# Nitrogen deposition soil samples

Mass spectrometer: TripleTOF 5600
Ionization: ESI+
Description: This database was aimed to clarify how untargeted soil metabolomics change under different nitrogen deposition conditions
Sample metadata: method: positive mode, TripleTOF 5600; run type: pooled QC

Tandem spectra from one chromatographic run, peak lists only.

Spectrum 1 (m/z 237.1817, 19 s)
strong (>30%): 133.0399 149.0309 163.0498 165.9130
medium (5-30%): 41.0426 43.0230 59.0538 65.0447 77.0450 84.9636 92.0307 93.0410 132.9117 133.9229 135.0529 136.9279 177.9693 195.9238

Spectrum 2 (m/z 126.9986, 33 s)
strong (>30%): 68.9819 81.0205 84.9583 85.9697
medium (5-30%): 40.9904 40.9953 65.0377 82.0128 83.0322

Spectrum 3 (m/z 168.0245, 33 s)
strong (>30%): 68.9848 83.0358 85.9733 127.0229
medium (5-30%): 55.9740 81.0187 83.9821 99.0320 103.9837 110.0093 113.9774 121.9494 126.9970
weak (<5%): 40.9723

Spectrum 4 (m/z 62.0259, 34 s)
strong (>30%): 49.9898
medium (5-30%): 40.9896 42.0393 50.9909
weak (<5%): 41.0277 42.0348 51.9893

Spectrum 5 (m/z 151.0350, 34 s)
strong (>30%): 68.9840
medium (5-30%): 66.0206 110.0097 114.9890
weak (<5%): 82.0152 86.9938

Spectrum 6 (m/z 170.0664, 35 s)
strong (>30%): 68.9823
medium (5-30%): 66.0188 86.9922 110.0067
weak (<5%): 96.9869

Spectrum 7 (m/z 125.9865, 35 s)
strong (>30%): 40.9739 84.9608
medium (5-30%): 71.9537
weak (<5%): 56.9669

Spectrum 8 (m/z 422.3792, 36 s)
strong (>30%): 214.9188
medium (5-30%): 84.9606 140.9176 158.9277 170.9312 198.9421 232.9311 344.8705 344.8910
weak (<5%): 215.9225 218.9209

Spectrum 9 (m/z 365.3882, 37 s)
strong (>30%): 140.9170 214.9167
medium (5-30%): 84.9601 170.9261 344.8771
weak (<5%): 155.8936 215.9213

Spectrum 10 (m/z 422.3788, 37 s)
strong (>30%): 140.9165 214.9179
medium (5-30%): 84.9601 170.9290 186.9223 198.9395 215.9200 216.9213 344.8757

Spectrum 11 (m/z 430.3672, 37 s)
strong (>30%): 214.9171 344.8732
medium (5-30%): 84.9600 140.9169 170.9238 232.9387 384.8468
weak (<5%): 186.9203 242.9960 329.8991

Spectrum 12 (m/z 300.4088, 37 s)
strong (>30%): 84.9609 140.9189 198.9388 214.9182
medium (5-30%): 96.9269 124.9456 154.9462 158.9261 170.9246 170.9368 200.9408 218.9097
weak (<5%): 127.0037 182.9639 186.9217 199.9454

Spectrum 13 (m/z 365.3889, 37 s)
strong (>30%): 140.9180 214.9169
medium (5-30%): 84.9609 170.9281 344.8760
weak (<5%): 218.9047

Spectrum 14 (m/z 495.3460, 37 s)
strong (>30%): 214.9177 474.8214
medium (5-30%): 84.9602 140.9218 170.9291 344.8716 344.8862 474.8505
weak (<5%): 144.9141 198.9412 232.9281 362.8780 449.0583 475.8300

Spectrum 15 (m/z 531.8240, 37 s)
strong (>30%): 214.9203 344.8811 474.8319
medium (5-30%): 158.9212 170.9306 348.8832 458.8473 458.8658
weak (<5%): 215.9221 344.8532

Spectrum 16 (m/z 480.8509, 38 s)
strong (>30%): 90.9752 214.9151 220.9370 282.9095 350.8856
medium (5-30%): 84.9582 140.9167 300.9163 344.8620 412.8396 412.8702 435.0807 480.8540
weak (<5%): 213.0064 280.8976

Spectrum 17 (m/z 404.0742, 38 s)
strong (>30%): 134.9857 149.9907 180.0015 201.0024 210.0117 231.0150 240.0237 270.0349 291.0386 321.0498
medium (5-30%): 98.9762 128.9883 158.9955 164.9967 170.9962 186.0008 249.0303 381.0643

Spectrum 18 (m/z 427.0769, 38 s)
strong (>30%): 98.9759 158.9967 182.9968 201.0066 243.0179 261.0286 321.0511 381.0702 427.0750
medium (5-30%): 110.9759 124.9911 140.9866 143.0007 144.9800 170.9959 231.0185 399.0834
weak (<5%): 152.9860

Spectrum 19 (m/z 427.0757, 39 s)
strong (>30%): 98.9757 182.9959 243.0172 261.0283 381.0695 427.0717
medium (5-30%): 110.9749 124.9902 140.9866 143.0016 144.9807 152.9840 158.9963 170.9967 201.0071 231.0186 321.0460 399.0765

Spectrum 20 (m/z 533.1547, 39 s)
strong (>30%): 281.0695 362.0961
medium (5-30%): 85.0295 158.9961 170.9965 182.0313 191.0385 200.0421 219.0163 243.0166 261.0275 272.0654 321.0519 381.0697 441.0906 533.1545
weak (<5%): 127.0384 263.0600

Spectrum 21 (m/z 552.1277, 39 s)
strong (>30%): 180.0000 201.0060 240.0223 270.0330 291.0376 321.0490 381.0713 552.1351
medium (5-30%): 134.9859 149.9913 155.9920 158.9945 189.0070 210.0103 219.0199 231.0134 281.0722 300.0414

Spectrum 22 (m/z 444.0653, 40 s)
strong (>30%): 98.9757 158.9953 182.9956 243.0170 261.0268 444.0633
medium (5-30%): 110.9763 124.9916 140.9854 143.0006 170.9959 201.0055 282.0121 321.0499 381.0700
weak (<5%): 152.9869 219.0146 231.0150

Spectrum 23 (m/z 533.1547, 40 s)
strong (>30%): 281.0700 362.0955
medium (5-30%): 85.0280 98.9756 127.0389 158.9952 182.0329 182.9970 191.0359 200.0433 201.0095 219.0199 231.0147 243.0186 261.0281 272.0646 321.0497 381.0712

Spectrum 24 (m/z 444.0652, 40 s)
strong (>30%): 98.9757 158.9962 182.9961 243.0170 261.0275 444.0660
medium (5-30%): 110.9754 124.9901 140.9852 142.9994 170.9938 201.0069 282.0126 321.0507 381.0691
weak (<5%): 219.0168 264.0054 279.0410

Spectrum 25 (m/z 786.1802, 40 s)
strong (>30%): 444.0667
medium (5-30%): 261.0263 365.1041 381.0727 723.1763 786.1858
weak (<5%): 282.0133 321.0494 441.0921

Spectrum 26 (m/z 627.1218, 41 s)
strong (>30%): 285.0072 627.1132
medium (5-30%): 205.0488 261.0327 282.0295 342.0550 381.0900 444.0676 465.0692 505.0573 564.1144 564.1325
weak (<5%): 106.0527 127.0379 282.0501 294.0317 365.0995 417.0461

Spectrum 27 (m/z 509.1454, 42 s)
strong (>30%): 291.0695 509.1433
medium (5-30%): 145.0476 243.0127 261.0329 381.0692 403.1134 403.1334 417.0445
weak (<5%): 81.0334 127.0411 129.0156 167.1058 205.0550

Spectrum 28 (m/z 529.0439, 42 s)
strong (>30%): 365.1056 466.0416
medium (5-30%): 180.9709 183.9530 203.0496 243.9702 285.9820 346.0055 444.0524 444.0713
weak (<5%): 98.9748 187.0355 261.0366 321.0454 381.0827

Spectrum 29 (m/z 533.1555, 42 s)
strong (>30%): 281.0707 362.0936
medium (5-30%): 85.0286 158.9938 170.9916 182.0319 182.9958 200.0467 219.0197 243.0160 261.0284 279.0394 321.0543 360.9564 365.0973 381.0647 381.0893 441.0959

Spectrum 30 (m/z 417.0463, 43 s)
strong (>30%): 98.9752 158.9953 170.9928 182.9972 201.0027 243.0182 261.0307 381.0730 417.0518
medium (5-30%): 110.9747 124.9871 140.9845 143.0016 231.0179 321.0461
weak (<5%): 124.9973
